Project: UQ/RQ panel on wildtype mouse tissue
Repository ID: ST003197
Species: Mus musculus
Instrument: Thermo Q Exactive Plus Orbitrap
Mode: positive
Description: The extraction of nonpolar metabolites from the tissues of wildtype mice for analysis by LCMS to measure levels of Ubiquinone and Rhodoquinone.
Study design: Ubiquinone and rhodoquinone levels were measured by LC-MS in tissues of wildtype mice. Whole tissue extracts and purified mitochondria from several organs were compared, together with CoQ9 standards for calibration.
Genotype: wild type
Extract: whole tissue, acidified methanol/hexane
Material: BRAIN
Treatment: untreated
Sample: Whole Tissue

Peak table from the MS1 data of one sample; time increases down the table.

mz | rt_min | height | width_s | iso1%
877.522 | 0.26 | 3.8e4 | 4 | -
816.682 | 0.26 | 3.7e4 | 16 | -
844.529 | 0.26 | 2.7e4 | 1 | -
819.582 | 0.26 | 5.2e4 | 14 | -
761.876 | 0.26 | 2.9e4 | 4 | -
761.816 | 0.26 | 2.0e4 | 1 | -
704.558 | 0.26 | 4.5e4 | 14 | -
828.552 | 0.26 | 3.7e4 | 2 | -
768.928 | 0.26 | 2.6e4 | 2 | -
792.944 | 0.26 | 2.3e4 | 3 | -
826.562 | 0.26 | 2.0e4 | 2 | -
883.533 | 0.27 | 2.9e4 | 2 | -
906.616 | 0.27 | 4.9e4 | 4 | -
820.598 | 0.27 | 4.1e4 | 2 | -
890.459 | 0.27 | 3.2e4 | 3 | -
772.573 | 0.27 | 7.6e4 | 6 | -
882.531 | 0.27 | 5.3e4 | 10 | -
857.531 | 0.27 | 3.3e4 | 8 | -
925.511 | 0.27 | 2.5e4 | 12 | 77
848.478 | 0.27 | 2.5e4 | 3 | -
761.302 | 0.27 | 2.5e4 | 3 | -
903.578 | 0.27 | 2.1e4 | 3 | -
878.550 | 0.28 | 3.0e4 | 4 | -
773.589 | 0.28 | 2.6e4 | 2 | -
655.562 | 0.28 | 2.5e4 | 2 | -
883.517 | 0.28 | 3.0e4 | 2 | -
844.513 | 0.28 | 2.4e4 | 3 | -
881.524 | 0.28 | 4.3e4 | 1 | -
822.481 | 0.29 | 4.0e4 | 4 | -
684.200 | 0.29 | 2.2e4 | 19 | -
856.519 | 0.30 | 5.1e4 | 1 | -
731.714 | 0.30 | 2.6e4 | 6 | -
852.502 | 0.30 | 5.9e4 | 23 | -
823.478 | 0.30 | 2.4e4 | 3 | -
665.463 | 0.30 | 2.0e4 | 2 | -
788.036 | 0.30 | 3.1e4 | 4 | -
792.309 | 0.31 | 4.9e4 | 4 | -
830.501 | 0.31 | 7.0e4 | 2 | -
816.677 | 0.31 | 3.5e4 | 2 | -
877.514 | 0.31 | 3.0e4 | 1 | -
870.493 | 0.31 | 2.0e4 | 1 | -
822.458 | 0.31 | 4.2e4 | 2 | -
761.875 | 0.31 | 2.7e4 | 2 | -
803.553 | 0.32 | 3.4e4 | 2 | -
833.596 | 0.32 | 5.7e4 | 8 | -
831.518 | 0.32 | 5.4e4 | 4 | -
773.586 | 0.32 | 2.7e4 | 1 | -
800.541 | 0.32 | 3.9e4 | 1 | -
776.855 | 0.32 | 2.8e4 | 1 | -
883.522 | 0.32 | 2.8e4 | 2 | -
875.501 | 0.32 | 2.0e4 | 2 | -
820.581 | 0.32 | 3.7e4 | 2 | -
760.809 | 0.33 | 4.6e4 | 3 | -
792.052 | 0.33 | 2.7e4 | 5 | -
891.468 | 0.33 | 2.3e4 | 7 | -
819.588 | 0.33 | 4.1e4 | 2 | -
942.482 | 0.33 | 2.1e4 | 8 | -
801.540 | 0.33 | 2.2e4 | 4 | -
803.537 | 0.33 | 3.5e4 | 1 | -
792.061 | 0.33 | 2.0e4 | 1 | -
856.522 | 0.34 | 4.9e4 | 3 | -
641.365 | 0.34 | 2.3e4 | 2 | -
761.302 | 0.34 | 2.3e4 | 4 | -
848.484 | 0.34 | 2.2e4 | 2 | -
829.540 | 0.34 | 2.0e4 | 3 | -
876.516 | 0.35 | 5.9e4 | 9 | -
755.562 | 0.35 | 3.5e4 | 1 | -
823.478 | 0.35 | 2.1e4 | 4 | -
768.320 | 0.35 | 5.2e4 | 22 | -
890.463 | 0.35 | 3.3e4 | 10 | -
929.772 | 0.35 | 2.1e4 | 5 | -
881.518 | 0.36 | 4.7e4 | 9 | -
860.506 | 0.36 | 7.3e4 | 18 | -
880.507 | 0.36 | 6.0e4 | 2 | -
822.480 | 0.36 | 3.2e4 | 7 | -
847.480 | 0.36 | 2.5e4 | 4 | -
875.497 | 0.36 | 2.0e4 | 1 | -
883.531 | 0.37 | 2.2e4 | 1 | -
820.577 | 0.37 | 4.3e4 | 1 | -
788.737 | 0.37 | 3.1e4 | 2 | -
878.550 | 0.37 | 2.9e4 | 1 | -
857.526 | 0.37 | 2.5e4 | 4 | -
848.473 | 0.37 | 2.4e4 | 2 | -
841.567 | 0.38 | 4.7e4 | 7 | -
906.591 | 0.38 | 3.6e4 | 3 | -
705.565 | 0.38 | 2.1e4 | 2 | -
819.579 | 0.38 | 3.7e4 | 3 | -
769.012 | 0.38 | 2.2e4 | 3 | -
893.479 | 0.39 | 3.0e4 | 1 | -
925.507 | 0.39 | 2.2e4 | 5 | -
665.462 | 0.39 | 2.4e4 | 4 | -
803.534 | 0.39 | 4.0e4 | 2 | -
862.518 | 0.39 | 3.2e4 | 7 | -
844.522 | 0.39 | 3.0e4 | 4 | -
760.808 | 0.39 | 5.1e4 | 1 | 42
866.473 | 0.39 | 2.6e4 | 2 | -
761.301 | 0.39 | 2.2e4 | 1 | -
768.928 | 0.40 | 2.7e4 | 5 | -
801.544 | 0.40 | 2.7e4 | 4 | -
893.490 | 0.40 | 2.5e4 | 1 | -
800.527 | 0.40 | 5.2e4 | 8 | -
641.366 | 0.40 | 3.7e4 | 1 | -
857.532 | 0.40 | 3.0e4 | 3 | -
788.736 | 0.40 | 2.8e4 | 1 | -
803.551 | 0.41 | 3.8e4 | 6 | -
910.554 | 0.41 | 3.6e4 | 1 | -
828.537 | 0.41 | 3.1e4 | 9 | 69
866.467 | 0.41 | 2.3e4 | 2 | -
820.596 | 0.41 | 4.0e4 | 1 | -
892.488 | 0.42 | 4.3e4 | 4 | 63
906.619 | 0.42 | 3.9e4 | 1 | -
856.531 | 0.42 | 3.8e4 | 1 | -
882.529 | 0.43 | 4.2e4 | 1 | 49
910.547 | 0.43 | 3.0e4 | 2 | -
824.474 | 0.43 | 2.0e4 | 1 | -
906.593 | 0.43 | 3.4e4 | 2 | -
846.482 | 0.43 | 3.1e4 | 2 | -
861.513 | 0.43 | 3.9e4 | 2 | -
877.522 | 0.43 | 3.2e4 | 7 | -
768.928 | 0.43 | 3.0e4 | 1 | -
731.714 | 0.43 | 3.0e4 | 5 | -
844.529 | 0.43 | 2.7e4 | 2 | -
902.584 | 0.43 | 3.6e4 | 1 | -
765.529 | 0.44 | 3.3e4 | 2 | -
821.604 | 0.44 | 2.6e4 | 1 | -
819.581 | 0.44 | 4.3e4 | 4 | -
800.544 | 0.44 | 3.6e4 | 1 | -
882.517 | 0.44 | 3.6e4 | 2 | -
803.564 | 0.44 | 3.0e4 | 1 | -
877.528 | 0.45 | 2.4e4 | 1 | -
796.033 | 0.45 | 2.2e4 | 1 | -
868.486 | 0.45 | 3.5e4 | 1 | -
731.871 | 0.45 | 2.4e4 | 10 | -
708.505 | 0.46 | 2.8e4 | 7 | -
816.529 | 0.46 | 3.1e4 | 1 | -
879.575 | 0.46 | 4.0e4 | 3 | -
792.310 | 0.46 | 6.0e4 | 4 | -
773.610 | 0.46 | 2.7e4 | 3 | -
805.557 | 0.47 | 5.9e4 | 18 | -
817.695 | 0.47 | 2.9e4 | 1 | -
654.551 | 0.47 | 2.7e4 | 2 | -
820.597 | 0.47 | 7.7e4 | 3 | 55
855.572 | 0.47 | 6.7e4 | 4 | -
831.558 | 0.47 | 5.1e4 | 4 | -
840.616 | 0.47 | 4.9e4 | 1 | -
864.647 | 0.47 | 3.1e4 | 2 | -
637.546 | 0.47 | 2.9e4 | 7 | -
761.876 | 0.47 | 5.2e4 | 9 | -
678.481 | 0.47 | 3.0e4 | 3 | -
731.871 | 0.47 | 2.8e4 | 5 | -
707.541 | 0.47 | 4.9e4 | 3 | -
620.434 | 0.47 | 3.6e4 | 4 | -
768.182 | 0.47 | 3.2e4 | 1 | -
872.712 | 0.47 | 2.6e4 | 2 | -
765.527 | 0.47 | 5.2e4 | 4 | -
708.499 | 0.47 | 3.0e4 | 1 | -
786.447 | 0.47 | 2.8e4 | 1 | -
644.498 | 0.47 | 2.3e4 | 3 | -
878.569 | 0.48 | 5.4e4 | 4 | -
761.818 | 0.48 | 4.3e4 | 3 | -
954.788 | 0.48 | 4.1e4 | 3 | 74
734.300 | 0.48 | 3.2e4 | 3 | -
688.524 | 0.48 | 3.1e4 | 3 | -
815.518 | 0.48 | 2.8e4 | 0 | -
743.549 | 0.48 | 2.6e4 | 7 | -
768.321 | 0.48 | 7.6e4 | 4 | -
776.265 | 0.48 | 6.3e4 | 4 | -
761.359 | 0.48 | 4.1e4 | 1 | -
902.755 | 0.48 | 4.0e4 | 2 | -
745.417 | 0.48 | 2.5e4 | 1 | -
901.575 | 0.48 | 6.5e4 | 1 | 74
755.568 | 0.48 | 5.9e4 | 8 | -
886.570 | 0.48 | 3.6e4 | 1 | -
844.542 | 0.48 | 2.7e4 | 1 | -
776.323 | 0.48 | 5.1e4 | 1 | -
714.543 | 0.48 | 3.7e4 | 7 | -
803.569 | 0.48 | 3.4e4 | 2 | -
634.449 | 0.48 | 3.1e4 | 3 | -
777.271 | 0.48 | 3.1e4 | 1 | -
674.511 | 0.48 | 2.3e4 | 3 | -
611.539 | 0.49 | 3.3e4 | 7 | -
787.452 | 0.49 | 2.0e4 | 1 | -
708.509 | 0.49 | 3.0e4 | 3 | -
641.364 | 0.49 | 2.0e4 | 1 | -
772.576 | 0.49 | 7.3e4 | 4 | -
840.580 | 0.49 | 5.9e4 | 1 | -
704.554 | 0.49 | 5.3e4 | 10 | -
903.576 | 0.49 | 2.5e4 | 1 | -
803.551 | 0.50 | 3.5e4 | 4 | -
769.010 | 0.50 | 2.0e4 | 1 | -
769.671 | 0.50 | 6.6e4 | 2 | -
860.498 | 0.50 | 5.2e4 | 1 | -
876.521 | 0.50 | 3.8e4 | 1 | -
769.846 | 0.50 | 3.8e4 | 3 | -
800.022 | 0.50 | 3.8e4 | 3 | -
882.516 | 0.50 | 3.5e4 | 2 | -
731.714 | 0.50 | 3.5e4 | 3 | -
708.500 | 0.50 | 3.2e4 | 1 | -
793.855 | 0.50 | 3.0e4 | 2 | -
776.853 | 0.50 | 5.8e4 | 3 | -
906.588 | 0.50 | 3.3e4 | 3 | -
846.479 | 0.50 | 2.6e4 | 5 | -
681.483 | 0.50 | 2.6e4 | 5 | -
868.478 | 0.51 | 4.8e4 | 4 | -
881.520 | 0.51 | 3.2e4 | 2 | -
856.535 | 0.51 | 3.1e4 | 2 | -
830.553 | 0.51 | 7.2e4 | 1 | -
886.554 | 0.51 | 4.4e4 | 5 | -
743.546 | 0.51 | 2.5e4 | 1 | -
816.546 | 0.51 | 4.6e4 | 2 | -
735.675 | 0.51 | 2.1e4 | 1 | -
654.549 | 0.51 | 2.1e4 | 3 | -
665.459 | 0.51 | 3.1e4 | 3 | -
773.586 | 0.51 | 2.3e4 | 2 | -
857.535 | 0.51 | 2.3e4 | 1 | -
764.510 | 0.52 | 5.9e4 | 6 | -
804.031 | 0.52 | 2.9e4 | 3 | -
858.524 | 0.52 | 7.7e4 | 3 | -
860.507 | 0.52 | 6.6e4 | 4 | 60
881.508 | 0.52 | 3.5e4 | 1 | -
822.471 | 0.52 | 2.8e4 | 1 | -
777.675 | 0.52 | 4.0e4 | 2 | -
788.033 | 0.52 | 2.2e4 | 1 | -
829.530 | 0.52 | 2.4e4 | 1 | -
862.518 | 0.52 | 2.0e4 | 1 | -
889.573 | 0.53 | 5.3e4 | 38 | -
819.577 | 0.53 | 3.9e4 | 4 | -
664.117 | 0.53 | 2.3e4 | 5 | -
942.476 | 0.53 | 2.2e4 | 1 | -
641.363 | 0.53 | 2.1e4 | 2 | -
828.542 | 0.53 | 3.4e4 | 4 | -
908.525 | 0.53 | 2.7e4 | 2 | -
853.518 | 0.53 | 2.1e4 | 3 | -
830.502 | 0.53 | 5.7e4 | 2 | -
680.479 | 0.53 | 4.7e4 | 5 | -
877.522 | 0.53 | 2.7e4 | 1 | -
685.394 | 0.53 | 2.1e4 | 3 | -
882.518 | 0.54 | 2.5e4 | 1 | -
914.621 | 0.54 | 2.4e4 | 1 | -
906.610 | 0.54 | 4.0e4 | 1 | -
826.572 | 0.55 | 2.5e4 | 2 | -
862.533 | 0.55 | 2.0e4 | 2 | -
627.200 | 0.56 | 2.1e4 | 2 | -
856.524 | 0.56 | 3.3e4 | 1 | -
911.560 | 0.56 | 2.9e4 | 1 | -
866.449 | 0.57 | 3.7e4 | 4 | -
880.508 | 0.57 | 6.0e4 | 28 | 68
875.495 | 0.57 | 2.7e4 | 4 | -
832.506 | 0.57 | 2.4e4 | 2 | -
809.610 | 0.58 | 3.5e4 | 1 | -
925.511 | 0.58 | 3.3e4 | 5 | -
911.554 | 0.58 | 3.3e4 | 7 | -
898.490 | 0.58 | 2.1e4 | 1 | 77
850.473 | 0.58 | 3.9e4 | 4 | -
821.521 | 0.58 | 3.3e4 | 3 | -
931.523 | 0.58 | 2.1e4 | 4 | -
839.538 | 0.58 | 5.6e4 | 3 | -
850.494 | 0.58 | 3.1e4 | 1 | -
854.515 | 0.58 | 2.1e4 | 2 | -
908.522 | 0.59 | 3.0e4 | 6 | -
898.484 | 0.59 | 2.1e4 | 5 | -
820.521 | 0.59 | 4.7e4 | 3 | -
882.516 | 0.59 | 4.4e4 | 2 | -
822.483 | 0.59 | 2.7e4 | 2 | -
803.560 | 0.59 | 2.5e4 | 5 | -
867.449 | 0.59 | 2.4e4 | 2 | -
830.489 | 0.59 | 7.3e4 | 3 | -
890.447 | 0.59 | 4.5e4 | 3 | 58
942.484 | 0.59 | 2.5e4 | 4 | -
862.522 | 0.59 | 3.2e4 | 5 | -
822.495 | 0.59 | 2.5e4 | 2 | -
876.511 | 0.60 | 5.6e4 | 6 | 53
856.515 | 0.60 | 5.3e4 | 6 | 50
902.597 | 0.60 | 3.5e4 | 1 | -
941.482 | 0.60 | 3.5e4 | 6 | -
847.494 | 0.60 | 2.0e4 | 4 | 86
852.499 | 0.60 | 6.4e4 | 10 | 57
861.511 | 0.60 | 4.7e4 | 6 | -
926.521 | 0.60 | 2.4e4 | 3 | -
764.503 | 0.60 | 4.1e4 | 3 | -
864.528 | 0.60 | 2.1e4 | 2 | -
800.535 | 0.61 | 6.9e4 | 11 | -
892.485 | 0.61 | 4.2e4 | 8 | 58
906.595 | 0.61 | 3.5e4 | 3 | -
882.524 | 0.61 | 4.2e4 | 2 | -
828.520 | 0.61 | 3.7e4 | 3 | 59
844.512 | 0.61 | 3.3e4 | 3 | -
869.470 | 0.61 | 3.1e4 | 4 | -
831.503 | 0.61 | 4.7e4 | 4 | -
764.518 | 0.62 | 4.4e4 | 1 | -
796.033 | 0.62 | 2.7e4 | 7 | -
828.533 | 0.62 | 3.3e4 | 2 | -
822.477 | 0.62 | 2.9e4 | 5 | -
775.549 | 0.62 | 7.6e4 | 8 | -
866.457 | 0.62 | 3.0e4 | 1 | -
765.512 | 0.63 | 3.9e4 | 1 | -
906.593 | 0.63 | 3.5e4 | 1 | -
721.559 | 0.63 | 6.7e4 | 66 | -
839.540 | 0.63 | 4.0e4 | 2 | -
800.027 | 0.63 | 2.8e4 | 2 | -
903.565 | 0.63 | 2.0e4 | 2 | -
735.672 | 0.63 | 2.0e4 | 1 | -
738.550 | 0.63 | 4.3e4 | 2 | -
784.041 | 0.63 | 2.1e4 | 5 | -
821.533 | 0.63 | 2.3e4 | 3 | -
820.585 | 0.64 | 4.2e4 | 3 | -
844.530 | 0.64 | 3.1e4 | 1 | -
773.573 | 0.64 | 2.7e4 | 1 | -
803.544 | 0.64 | 4.3e4 | 3 | -
701.534 | 0.64 | 2.3e4 | 7 | -
707.539 | 0.64 | 2.0e4 | 9 | -
854.575 | 0.65 | 5.0e4 | 7 | -
760.873 | 0.65 | 4.9e4 | 8 | 55
816.681 | 0.65 | 3.7e4 | 8 | -
765.527 | 0.65 | 3.0e4 | 2 | -
829.534 | 0.65 | 2.7e4 | 2 | -
855.565 | 0.65 | 2.7e4 | 3 | -
839.633 | 0.65 | 7.3e4 | 16 | -
792.856 | 0.65 | 4.6e4 | 35 | -
886.547 | 0.65 | 3.5e4 | 3 | -
769.847 | 0.65 | 3.0e4 | 4 | -
739.551 | 0.65 | 2.4e4 | 7 | -
908.508 | 0.65 | 2.3e4 | 1 | -
776.789 | 0.65 | 4.7e4 | 5 | -
792.042 | 0.65 | 3.3e4 | 5 | -
804.033 | 0.65 | 2.4e4 | 6 | -
621.303 | 0.66 | 7.0e4 | 2 | 35
856.532 | 0.66 | 4.6e4 | 3 | -
760.808 | 0.66 | 4.4e4 | 3 | -
792.797 | 0.66 | 4.1e4 | 8 | -
692.523 | 0.66 | 2.9e4 | 7 | -
700.527 | 0.66 | 4.6e4 | 30 | -
846.484 | 0.66 | 3.1e4 | 5 | -
638.331 | 0.66 | 2.6e4 | 2 | -
793.856 | 0.66 | 2.1e4 | 3 | -
616.462 | 0.66 | 3.4e4 | 2 | -
788.036 | 0.66 | 2.9e4 | 5 | -
773.579 | 0.66 | 2.8e4 | 2 | -
878.555 | 0.66 | 2.7e4 | 3 | -
788.913 | 0.66 | 2.3e4 | 2 | -
731.871 | 0.66 | 2.0e4 | 5 | -
876.500 | 0.66 | 4.9e4 | 3 | -
603.294 | 0.66 | 2.4e4 | 2 | -
716.544 | 0.66 | 2.3e4 | 11 | -
769.671 | 0.67 | 5.2e4 | 1 | -
788.737 | 0.67 | 3.3e4 | 2 | -
883.517 | 0.67 | 2.6e4 | 1 | -
866.467 | 0.67 | 3.2e4 | 4 | -
845.526 | 0.67 | 2.4e4 | 1 | -
772.578 | 0.67 | 6.3e4 | 2 | -
777.674 | 0.67 | 4.3e4 | 2 | -
823.482 | 0.67 | 2.1e4 | 1 | -
831.532 | 0.67 | 4.2e4 | 1 | -
855.564 | 0.67 | 3.0e4 | 5 | -
800.022 | 0.67 | 2.8e4 | 3 | -
714.543 | 0.68 | 2.5e4 | 8 | -
844.513 | 0.68 | 2.7e4 | 2 | -
850.490 | 0.68 | 2.0e4 | 2 | -
797.587 | 0.68 | 6.5e4 | 8 | -
738.546 | 0.68 | 4.6e4 | 36 | -
893.665 | 0.68 | 2.7e4 | 3 | -
792.041 | 0.68 | 2.2e4 | 1 | -
761.301 | 0.68 | 2.1e4 | 2 | -
869.478 | 0.69 | 3.3e4 | 5 | -
878.571 | 0.69 | 2.2e4 | 2 | -
907.643 | 0.69 | 5.3e4 | 2 | -
923.629 | 0.69 | 5.0e4 | 2 | -
865.653 | 0.69 | 3.6e4 | 2 | -
803.555 | 0.69 | 2.8e4 | 2 | -
908.630 | 0.69 | 2.7e4 | 2 | -
899.628 | 0.69 | 5.4e4 | 3 | 52
919.696 | 0.69 | 4.4e4 | 2 | -
684.201 | 0.69 | 2.2e4 | 14 | -
768.320 | 0.70 | 3.7e4 | 6 | -
765.524 | 0.70 | 2.7e4 | 5 | -
674.508 | 0.70 | 2.6e4 | 2 | -
920.685 | 0.70 | 2.5e4 | 2 | -
761.876 | 0.70 | 2.5e4 | 2 | -
657.363 | 0.70 | 2.0e4 | 1 | -
755.573 | 0.70 | 6.5e4 | 8 | -
924.622 | 0.70 | 2.6e4 | 2 | -
805.556 | 0.70 | 4.9e4 | 9 | -
708.505 | 0.70 | 2.6e4 | 3 | -
869.486 | 0.70 | 2.5e4 | 1 | -
907.620 | 0.71 | 3.7e4 | 2 | -
881.504 | 0.71 | 4.2e4 | 2 | -
857.552 | 0.71 | 2.1e4 | 1 | -
680.480 | 0.71 | 4.4e4 | 3 | 35
890.460 | 0.72 | 2.7e4 | 6 | -
946.572 | 0.72 | 2.5e4 | 1 | -
817.536 | 0.72 | 3.9e4 | 1 | -
846.508 | 0.72 | 3.6e4 | 1 | -
893.495 | 0.72 | 2.8e4 | 6 | -
931.525 | 0.72 | 2.2e4 | 2 | -
892.505 | 0.72 | 4.1e4 | 6 | -
918.542 | 0.72 | 4.1e4 | 2 | 48
601.335 | 0.72 | 3.7e4 | 2 | 40
819.581 | 0.72 | 3.5e4 | 7 | -
878.570 | 0.72 | 2.6e4 | 1 | -
742.541 | 0.72 | 4.4e4 | 24 | -
